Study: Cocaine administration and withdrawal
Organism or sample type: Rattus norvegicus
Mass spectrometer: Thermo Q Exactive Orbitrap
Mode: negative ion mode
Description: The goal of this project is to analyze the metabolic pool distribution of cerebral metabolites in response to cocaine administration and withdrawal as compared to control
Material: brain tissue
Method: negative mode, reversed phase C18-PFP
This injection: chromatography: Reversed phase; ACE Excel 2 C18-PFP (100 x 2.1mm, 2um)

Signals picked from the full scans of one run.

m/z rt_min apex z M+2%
830.5 5.23 1.5e4 - -
289.2 5.23 1.5e4 - -
907.7 5.23 1.4e4 - -
674.7 5.23 1.3e4 - -
876.3 5.23 1.3e4 - -
563.5 5.23 9.4e3 - -
167.1 5.23 9.0e3 - -
973.0 5.23 8.3e3 - -
380.3 5.23 8.1e3 - -
183.2 5.23 8.1e3 - -
129.0 5.23 7.6e3 - -
578.5 5.23 7.2e3 - -
721.7 5.23 7.0e3 - -
177.2 5.23 6.9e3 - -
294.4 5.24 4.2e4 - -
461.3 5.24 4.0e4 - -
325.4 5.24 3.9e4 - -
604.8 5.24 3.3e4 1 -
425.1 5.24 2.5e4 - -
321.3 5.24 2.2e4 - -
580.8 5.24 2.0e4 - -
113.0 5.24 1.8e4 - -
798.3 5.24 1.8e4 - -
873.6 5.24 1.8e4 - -
358.4 5.24 1.8e4 - -
559.4 5.24 1.7e4 - -
550.2 5.24 1.7e4 - -
549.3 5.24 1.5e4 - -
701.5 5.24 1.4e4 - -
514.1 5.24 1.3e4 - -
993.4 5.24 1.3e4 - -
853.1 5.24 1.2e4 - -
900.7 5.24 1.2e4 1 -
611.5 5.24 1.1e4 - -
985.1 5.24 1.0e4 - -
703.7 5.24 9.8e3 - -
656.2 5.24 9.8e3 - -
411.5 5.24 9.4e3 - -
887.7 5.24 9.0e3 - -
579.4 5.24 8.6e3 - -
